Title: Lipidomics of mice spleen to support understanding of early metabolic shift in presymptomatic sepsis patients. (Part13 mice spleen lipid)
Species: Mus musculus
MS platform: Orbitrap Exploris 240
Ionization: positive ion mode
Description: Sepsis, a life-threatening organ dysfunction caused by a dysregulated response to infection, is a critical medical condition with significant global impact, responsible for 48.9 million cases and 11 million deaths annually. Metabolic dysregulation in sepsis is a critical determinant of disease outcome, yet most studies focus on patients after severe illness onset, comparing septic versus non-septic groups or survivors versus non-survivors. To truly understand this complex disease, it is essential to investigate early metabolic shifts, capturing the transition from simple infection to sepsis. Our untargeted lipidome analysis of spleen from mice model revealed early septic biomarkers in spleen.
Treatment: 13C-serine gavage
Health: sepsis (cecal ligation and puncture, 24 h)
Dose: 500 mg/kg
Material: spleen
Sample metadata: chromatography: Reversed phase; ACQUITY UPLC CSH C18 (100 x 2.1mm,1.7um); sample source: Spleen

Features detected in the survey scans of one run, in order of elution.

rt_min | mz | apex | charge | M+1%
7.89 | 874.162 | 4.5e5 | 1 | 74
7.89 | 868.538 | 4.2e5 | 1 | 55
7.89 | 872.555 | 3.0e5 | 1 | 54
7.89 | 813.610 | 2.9e5 | 1 | 62
7.90 | 856.584 | 9.1e5 | 1 | 62
7.90 | 823.545 | 6.3e5 | 1 | 38
7.90 | 388.254 | 2.9e5 | - | -
7.92 | 640.587 | 3.0e5 | 1 | 39
8.00 | 760.201 | 1.6e6 | - | -
8.00 | 792.552 | 1.3e6 | 1 | 52
8.02 | 939.287 | 2.1e6 | - | -
8.02 | 1220.199 | 7.9e5 | 1 | 117
8.03 | 970.320 | 3.2e6 | - | -
8.03 | 762.200 | 8.9e5 | - | -
8.03 | 223.064 | 8.1e5 | - | -
8.04 | 965.297 | 3.3e6 | - | -
8.04 | 268.978 | 3.0e6 | - | -
8.04 | 951.281 | 2.8e6 | - | -
8.04 | 429.089 | 2.4e6 | 1 | 44
8.04 | 231.071 | 1.7e6 | - | -
8.04 | 308.026 | 1.6e6 | - | -
8.04 | 907.315 | 1.2e6 | - | -
8.04 | 231.571 | 1.2e6 | - | -
8.04 | 925.462 | 1.1e6 | - | -
8.04 | 860.615 | 1.1e6 | - | -
8.04 | 1222.198 | 1.1e6 | - | -
8.04 | 761.201 | 1.0e6 | - | -
8.04 | 227.022 | 9.1e5 | - | -
8.04 | 881.282 | 7.4e5 | - | -
8.05 | 854.249 | 3.1e6 | - | -
8.05 | 285.010 | 2.2e6 | - | -
8.05 | 225.043 | 2.1e6 | - | -
8.05 | 794.599 | 1.7e6 | - | -
8.05 | 909.247 | 1.3e6 | 1 | 58
8.05 | 231.064 | 1.0e6 | - | -
8.05 | 932.214 | 1.0e6 | - | -
8.05 | 372.102 | 9.3e5 | - | -
8.05 | 227.449 | 9.0e5 | - | -
8.05 | 269.978 | 8.8e5 | - | -
8.05 | 1164.137 | 8.6e5 | 1 | 85
8.05 | 231.820 | 8.4e5 | - | -
8.05 | 341.018 | 8.2e5 | - | -
8.05 | 266.999 | 7.1e5 | - | -
8.05 | 287.007 | 6.1e5 | - | -
8.05 | 976.282 | 6.1e5 | - | -
8.06 | 371.101 | 2.2e6 | - | -
8.06 | 971.314 | 1.5e6 | - | -
8.06 | 231.321 | 1.2e6 | - | -
8.06 | 281.051 | 9.2e5 | - | -
8.07 | 653.125 | 3.1e6 | 1 | 43
8.07 | 833.224 | 2.6e6 | 1 | 68
8.07 | 925.427 | 2.2e6 | - | -
8.07 | 445.120 | 1.5e6 | - | -
8.07 | 940.285 | 1.5e6 | 1 | 56
8.07 | 977.283 | 1.2e6 | - | -
8.07 | 906.314 | 1.2e6 | - | -
8.07 | 892.294 | 9.9e5 | - | -
8.07 | 248.059 | 9.7e5 | - | -
8.07 | 231.563 | 8.7e5 | - | -
8.07 | 231.314 | 7.0e5 | - | -
8.08 | 203.086 | 2.9e6 | - | -
8.08 | 938.287 | 2.1e6 | - | -
8.08 | 203.081 | 1.7e6 | - | -
8.08 | 819.210 | 1.2e6 | - | -
8.10 | 878.284 | 2.4e6 | 1 | 62
8.10 | 950.283 | 1.0e6 | - | -
8.10 | 519.138 | 4.3e5 | - | -
8.12 | 788.518 | 1.5e6 | 1 | 39
8.13 | 796.584 | 1.8e6 | 1 | 48
8.13 | 911.219 | 8.2e5 | - | -
8.13 | 906.607 | 6.1e5 | - | -
8.13 | 300.145 | 5.0e5 | - | -
8.14 | 804.489 | 6.1e5 | - | -
8.14 | 839.627 | 5.3e5 | - | -
8.14 | 869.244 | 3.2e5 | - | -
8.15 | 756.623 | 1.7e6 | - | -
8.15 | 822.192 | 3.9e5 | - | -
8.16 | 818.194 | 3.7e6 | - | -
8.16 | 776.600 | 9.4e5 | - | -
8.16 | 791.571 | 5.1e5 | - | -
8.16 | 859.232 | 3.4e5 | - | -
8.16 | 528.411 | 3.0e5 | - | -
8.16 | 749.153 | 2.9e5 | - | -
8.17 | 692.559 | 1.3e6 | 1 | 51
8.17 | 304.300 | 3.4e5 | - | -
8.18 | 570.458 | 2.9e5 | - | -
8.19 | 819.192 | 3.5e6 | 1 | 50
8.19 | 912.291 | 3.4e6 | 1 | 37
8.19 | 775.595 | 2.2e6 | - | -
8.19 | 857.229 | 2.1e6 | 1 | 29
8.19 | 745.153 | 1.2e6 | - | -
8.19 | 879.243 | 1.0e6 | - | -
8.19 | 866.246 | 7.5e5 | 1 | 64
8.20 | 809.588 | 3.0e6 | - | -
8.20 | 878.242 | 7.3e5 | - | -
8.20 | 832.582 | 5.0e5 | - | -
8.20 | 862.183 | 4.4e5 | 1 | 43
8.20 | 748.153 | 4.0e5 | - | -
8.20 | 900.275 | 2.9e5 | - | -
8.22 | 893.254 | 3.6e5 | - | -
8.22 | 841.591 | 2.8e5 | - | -
8.23 | 1192.167 | 3.6e5 | 1 | 101
8.24 | 1164.138 | 1.4e6 | 1 | 92
8.24 | 748.570 | 7.4e5 | - | -
8.24 | 732.553 | 6.8e5 | - | -
8.24 | 389.397 | 5.2e5 | - | -
8.24 | 482.405 | 3.3e5 | - | -
8.24 | 432.280 | 3.1e5 | - | -
8.24 | 476.306 | 3.0e5 | - | -
8.24 | 468.390 | 3.0e5 | - | -
8.24 | 790.536 | 2.8e5 | - | -
8.26 | 792.553 | 1.4e6 | 1 | 60
8.26 | 1220.199 | 7.8e5 | 1 | 108
8.26 | 1223.198 | 5.7e5 | 1 | 69
8.26 | 368.425 | 2.7e5 | - | -
8.27 | 806.568 | 1.3e6 | 1 | 41
8.27 | 820.278 | 7.1e5 | - | -
8.27 | 797.162 | 4.9e5 | - | -
8.27 | 840.588 | 4.8e5 | - | -
8.28 | 741.195 | 2.7e6 | 1 | 72
8.28 | 788.557 | 6.3e5 | 1 | 56
8.29 | 1104.171 | 1.0e6 | 1 | 107
8.29 | 371.240 | 4.2e5 | - | -
8.29 | 781.188 | 4.0e5 | - | -
8.30 | 804.264 | 2.2e6 | 1 | 70
8.30 | 770.510 | 1.8e6 | 1 | 50
8.30 | 782.188 | 3.3e5 | 1 | 77
8.31 | 818.278 | 1.2e6 | 1 | 79
8.31 | 986.219 | 4.0e5 | 1 | 95
8.31 | 1160.233 | 4.0e5 | 1 | 98
8.31 | 799.160 | 3.7e5 | 1 | 41
8.31 | 798.162 | 3.0e5 | - | -
8.32 | 786.476 | 5.8e5 | 1 | 64
8.32 | 966.289 | 4.9e5 | - | -
8.32 | 832.295 | 4.5e5 | 1 | 67
8.32 | 854.461 | 4.0e5 | 1 | 46
8.32 | 821.279 | 3.9e5 | - | -
8.33 | 792.493 | 4.6e5 | 1 | 48
8.34 | 967.288 | 5.0e5 | - | -
8.34 | 524.504 | 3.8e5 | 1 | 39
8.35 | 910.219 | 2.0e6 | 1 | 80
8.35 | 861.620 | 3.8e5 | 1 | 44
8.35 | 506.493 | 2.8e5 | 1 | 38
8.36 | 700.235 | 3.5e6 | 1 | 64
8.36 | 914.203 | 5.9e5 | 1 | 56
8.39 | 968.258 | 6.4e5 | 1 | 93
8.39 | 940.229 | 4.6e5 | 1 | 89
8.40 | 860.616 | 5.9e5 | - | -
8.42 | 966.309 | 3.4e5 | - | -
8.43 | 864.230 | 3.2e5 | 1 | 79
8.44 | 836.197 | 6.4e5 | 1 | 76
8.45 | 778.538 | 7.9e5 | 1 | 48
8.46 | 814.560 | 1.8e6 | 1 | 50
8.47 | 638.270 | 2.9e6 | 1 | 58
8.47 | 838.560 | 9.2e5 | 1 | 51
8.47 | 792.553 | 9.2e5 | 1 | 53
8.47 | 764.521 | 2.9e5 | 1 | 46
8.51 | 718.575 | 2.3e6 | 1 | 46
8.53 | 777.551 | 2.8e5 | - | -
8.54 | 1044.204 | 3.1e5 | 1 | 104
8.56 | 796.528 | 4.6e5 | 1 | 49
8.56 | 844.622 | 2.9e5 | 1 | 57
8.58 | 596.169 | 3.2e6 | 1 | 54
8.61 | 822.600 | 6.6e5 | - | -
8.63 | 724.528 | 4.7e5 | 1 | 43
8.64 | 823.604 | 3.8e5 | - | -
8.64 | 779.615 | 3.4e5 | 1 | 58
8.66 | 742.575 | 8.4e5 | 1 | 48
8.66 | 790.573 | 6.2e5 | - | -
8.69 | 977.082 | 4.0e5 | 1 | 64
8.70 | 982.185 | 1.9e6 | 1 | 93
8.70 | 1010.216 | 1.8e6 | 1 | 92
8.70 | 1074.288 | 5.0e5 | - | -
8.70 | 791.576 | 3.7e5 | - | -
8.71 | 750.544 | 1.9e6 | 1 | 47
8.71 | 996.201 | 9.6e5 | 1 | 92
8.71 | 880.261 | 4.4e5 | - | -
8.71 | 882.262 | 3.9e5 | 1 | 44
8.71 | 939.249 | 3.1e5 | 1 | 82
8.71 | 938.248 | 3.0e5 | - | -
8.72 | 700.235 | 2.6e6 | 1 | 67
8.72 | 910.219 | 1.0e6 | - | -
8.72 | 911.219 | 9.6e5 | 1 | 81
8.72 | 852.230 | 9.0e5 | 1 | 73
8.72 | 875.182 | 7.8e5 | 1 | 77
8.72 | 1075.288 | 5.5e5 | 1 | 87
8.72 | 975.083 | 4.5e5 | 1 | 88
8.74 | 881.262 | 3.6e5 | - | -
8.81 | 760.200 | 5.8e5 | 1 | 70
8.81 | 711.566 | 5.3e5 | 1 | 44
8.84 | 766.538 | 1.3e6 | 1 | 50
8.84 | 768.552 | 5.9e5 | - | -
8.84 | 932.623 | 5.7e5 | 1 | 55
8.86 | 742.538 | 9.7e5 | 1 | 55
8.89 | 794.703 | 3.0e5 | - | -
8.91 | 1132.201 | 1.3e6 | 1 | 97
8.91 | 1136.197 | 4.9e5 | 1 | 46
8.92 | 816.588 | 2.1e6 | - | -
8.92 | 800.559 | 5.7e5 | 1 | 53
8.92 | 818.601 | 4.6e5 | - | -
8.92 | 912.197 | 3.2e5 | 1 | 80
8.94 | 1160.232 | 2.2e6 | 1 | 106
8.94 | 1146.216 | 4.9e5 | 1 | 105
8.95 | 1134.200 | 1.3e6 | 1 | 63
8.95 | 817.591 | 1.1e6 | - | -
8.95 | 744.553 | 2.7e5 | - | -
8.96 | 797.616 | 1.9e6 | - | -
8.96 | 768.494 | 5.3e5 | 1 | 54
8.97 | 886.632 | 1.8e6 | 1 | 59
8.97 | 1448.049 | 1.2e6 | 1 | 92
8.97 | 762.476 | 1.0e6 | 1 | 48
8.97 | 371.240 | 5.4e5 | - | -
8.99 | 746.509 | 3.1e6 | 1 | 47
8.99 | 832.584 | 1.9e6 | 1 | 61
8.99 | 848.557 | 6.0e5 | 1 | 49
8.99 | 830.463 | 5.2e5 | - | -
8.99 | 808.480 | 3.8e5 | 1 | 38
9.00 | 820.621 | 3.7e6 | 1 | 53
9.02 | 733.613 | 1.7e6 | 1 | 23
9.02 | 766.574 | 1.2e6 | 1 | 47
9.02 | 1101.268 | 6.5e5 | 1 | 95
9.02 | 748.518 | 3.8e5 | - | -
9.03 | 724.594 | 3.3e5 | - | -
9.04 | 954.282 | 1.4e6 | 1 | 83
9.04 | 968.296 | 7.8e5 | 1 | 82
9.04 | 957.278 | 5.9e5 | - | -
9.04 | 1072.234 | 4.5e5 | 1 | 86
9.04 | 908.239 | 4.2e5 | - | -
9.04 | 947.180 | 3.2e5 | 1 | 79
9.05 | 856.583 | 2.5e6 | 1 | 52
9.05 | 982.312 | 1.6e6 | 1 | 93
9.05 | 1100.268 | 6.3e5 | - | -
9.05 | 718.249 | 3.5e5 | - | -
9.05 | 954.153 | 3.3e5 | - | -
9.05 | 932.202 | 2.9e5 | 1 | 76
9.06 | 1044.204 | 2.9e6 | - | -
9.06 | 753.585 | 6.9e5 | 1 | 57
9.06 | 801.161 | 6.6e5 | 1 | 61
9.07 | 891.212 | 3.5e6 | 1 | 87
9.07 | 1046.204 | 2.9e6 | 1 | 64
9.07 | 714.250 | 2.0e6 | 1 | 73
9.07 | 910.220 | 1.1e6 | 1 | 91
9.07 | 909.227 | 9.2e5 | - | -
9.07 | 872.556 | 7.9e5 | 1 | 44
9.07 | 799.603 | 5.4e5 | - | -
9.07 | 958.277 | 4.9e5 | 1 | 24
9.07 | 1474.062 | 3.1e5 | 1 | 84
9.08 | 956.279 | 1.2e6 | - | -
9.08 | 747.601 | 4.9e5 | - | -
9.08 | 788.488 | 3.1e5 | - | -
9.08 | 955.154 | 3.0e5 | - | -
9.09 | 803.162 | 3.9e5 | - | -
9.09 | 956.151 | 3.1e5 | - | -
9.11 | 798.601 | 1.1e6 | - | -
9.11 | 806.569 | 4.0e5 | - | -
9.11 | 792.624 | 3.2e5 | - | -
9.12 | 1458.087 | 9.5e5 | 1 | 116
9.12 | 386.762 | 8.2e5 | - | -
9.12 | 761.535 | 3.6e5 | - | -
9.12 | 222.113 | 3.0e5 | - | -
9.12 | 556.443 | 2.8e5 | - | -
9.13 | 1045.203 | 3.1e6 | - | -
9.13 | 754.540 | 2.8e6 | 1 | 45
9.13 | 893.540 | 6.8e5 | - | -
9.13 | 918.524 | 6.5e5 | - | -
9.13 | 842.530 | 3.9e5 | - | -
9.13 | 1128.314 | 3.4e5 | - | -
9.14 | 792.554 | 1.8e6 | 1 | 48
9.14 | 807.661 | 9.0e5 | 1 | 55
9.14 | 762.542 | 5.9e5 | - | -
9.14 | 961.528 | 5.1e5 | - | -
9.14 | 823.635 | 4.8e5 | - | -
9.14 | 1184.800 | 4.4e5 | 2 | 126
9.14 | 702.212 | 4.3e5 | - | -
9.15 | 860.616 | 3.2e6 | - | -
9.15 | 203.086 | 1.2e6 | - | -
9.15 | 1490.112 | 1.2e6 | - | -
9.15 | 768.552 | 1.1e6 | 1 | 74
9.15 | 1128.815 | 9.0e5 | - | -
9.15 | 787.539 | 7.4e5 | 2 | 79
9.15 | 775.531 | 6.2e5 | - | -
9.15 | 1480.621 | 5.3e5 | - | -
9.15 | 1150.302 | 4.0e5 | - | -
9.15 | 1492.121 | 3.6e5 | - | -
9.15 | 451.740 | 2.7e5 | - | -
9.16 | 1484.103 | 2.1e6 | 1 | 94
9.16 | 818.524 | 1.7e6 | - | -
9.16 | 754.046 | 1.6e6 | 1 | 31
9.16 | 824.542 | 1.3e6 | 1 | 64
9.16 | 1112.338 | 1.2e6 | 2 | 111
9.16 | 1488.108 | 6.0e5 | - | -
9.16 | 814.513 | 4.9e5 | - | -
9.16 | 735.437 | 4.7e5 | - | -
9.16 | 839.624 | 4.6e5 | - | -
9.16 | 1154.319 | 4.5e5 | 2 | 148
9.16 | 1481.128 | 4.5e5 | - | -
9.16 | 892.537 | 4.3e5 | - | -
9.16 | 227.451 | 3.6e5 | - | -
9.17 | 752.550 | 3.4e6 | 1 | 54
9.17 | 927.268 | 1.2e6 | - | -
9.17 | 1120.323 | 9.6e5 | 2 | 104
9.17 | 1479.620 | 7.6e5 | 2 | 124
9.17 | 387.263 | 3.7e5 | - | -
9.17 | 803.551 | 3.2e5 | - | -
9.18 | 861.620 | 1.9e6 | - | -
9.18 | 745.558 | 1.6e6 | 2 | 117
9.18 | 1491.119 | 9.3e5 | - | -
9.18 | 1146.329 | 8.5e5 | 2 | 159
9.18 | 841.527 | 5.7e5 | - | -
9.18 | 1472.145 | 5.5e5 | - | -
9.18 | 1123.333 | 5.2e5 | 2 | 123
9.18 | 747.063 | 4.5e5 | - | -
9.18 | 854.516 | 3.9e5 | - | -
9.18 | 788.497 | 3.0e5 | - | -
9.19 | 757.052 | 1.4e6 | - | -
9.19 | 759.566 | 9.0e5 | - | -
9.19 | 890.529 | 8.1e5 | 1 | 54
9.19 | 819.524 | 7.6e5 | - | -
9.19 | 834.497 | 4.9e5 | - | -
9.19 | 894.549 | 3.7e5 | - | -
9.19 | 496.421 | 2.9e5 | - | -
9.20 | 774.526 | 1.3e6 | - | -
9.20 | 792.589 | 7.9e5 | - | -
9.20 | 762.031 | 4.5e5 | - | -
9.20 | 793.626 | 4.3e5 | - | -
9.20 | 919.527 | 4.0e5 | - | -
9.20 | 1122.332 | 3.6e5 | - | -
9.22 | 886.513 | 5.5e5 | 1 | 55
9.22 | 792.625 | 3.1e5 | - | -
9.23 | 594.243 | 1.7e6 | - | -
9.23 | 490.425 | 1.3e6 | 1 | 37
9.23 | 547.492 | 4.0e5 | - | -
9.24 | 838.625 | 1.3e6 | - | -
9.24 | 546.488 | 6.0e5 | - | -
9.25 | 518.457 | 7.6e5 | 1 | 36
9.26 | 894.185 | 1.1e6 | - | -
9.26 | 595.246 | 1.1e6 | 1 | 49
9.26 | 473.399 | 6.6e5 | - | -
9.26 | 532.473 | 4.0e5 | - | -
9.26 | 952.248 | 2.8e5 | 1 | 48
9.27 | 897.185 | 3.9e5 | - | -
9.27 | 844.534 | 3.2e5 | - | -
9.27 | 593.449 | 3.2e5 | 2 | 45
9.29 | 563.467 | 3.8e5 | - | -
9.29 | 950.247 | 3.3e5 | 1 | 86
9.30 | 636.555 | 2.9e5 | 1 | 50
9.33 | 1194.818 | 1.3e6 | 1 | 86
9.33 | 1215.746 | 8.2e5 | 1 | 89
9.33 | 1222.849 | 4.2e5 | 1 | 81
9.33 | 820.204 | 3.7e5 | - | -
9.33 | 821.206 | 3.2e5 | 1 | 82
9.34 | 1199.771 | 3.4e5 | - | -
9.38 | 777.562 | 8.9e5 | - | -
9.40 | 761.239 | 1.1e6 | - | -
9.40 | 762.237 | 9.5e5 | 1 | 57
9.40 | 728.553 | 3.2e5 | - | -
9.41 | 776.560 | 1.5e6 | - | -
9.41 | 944.540 | 4.6e5 | 1 | 63
9.41 | 840.527 | 3.5e5 | - | -
9.42 | 700.528 | 2.9e6 | 1 | 37
9.42 | 819.636 | 5.0e5 | - | -
9.43 | 834.219 | 2.1e6 | 1 | 76
9.43 | 760.238 | 1.6e6 | - | -
9.43 | 706.573 | 1.1e6 | 1 | 49
9.43 | 850.556 | 9.6e5 | 1 | 48
9.43 | 916.548 | 6.7e5 | 1 | 52
9.43 | 779.560 | 6.6e5 | 2 | 105
9.43 | 1185.856 | 5.3e5 | 2 | 88
9.43 | 867.542 | 4.6e5 | - | -
9.45 | 1104.171 | 2.1e6 | - | -
9.45 | 726.543 | 1.9e6 | 1 | 48
9.45 | 912.528 | 5.0e5 | 1 | 64
9.45 | 880.533 | 3.8e5 | - | -
9.46 | 783.067 | 6.1e5 | - | -
9.46 | 1159.849 | 3.5e5 | - | -
9.47 | 757.621 | 8.1e5 | 1 | 58
9.47 | 813.550 | 4.6e5 | 2 | 70
9.47 | 799.601 | 2.8e5 | - | -
9.48 | 1106.170 | 2.6e6 | 1 | 60
9.48 | 1105.170 | 2.1e6 | - | -
9.48 | 760.514 | 1.5e6 | 1 | 55
9.48 | 844.537 | 1.3e6 | 1 | 48
9.48 | 399.770 | 7.6e5 | 2 | 64
9.48 | 833.673 | 7.4e5 | 1 | 51
9.48 | 1160.234 | 6.6e5 | 1 | 94
9.48 | 771.572 | 5.5e5 | 2 | 118
9.48 | 203.081 | 4.5e5 | - | -
9.48 | 985.238 | 4.3e5 | 1 | 91
9.48 | 984.240 | 3.8e5 | - | -
9.48 | 908.241 | 3.0e5 | - | -
9.49 | 919.557 | 4.5e5 | 1 | 66
9.50 | 865.267 | 9.9e5 | 1 | 86
9.50 | 818.640 | 5.2e5 | - | -
9.50 | 1132.201 | 4.3e5 | 1 | 92
9.50 | 744.195 | 3.4e5 | - | -
9.50 | 204.573 | 2.7e5 | - | -
9.51 | 954.282 | 2.1e6 | - | -
9.51 | 957.280 | 1.0e6 | - | -
9.51 | 355.070 | 5.9e5 | - | -
9.51 | 730.540 | 5.4e5 | - | -
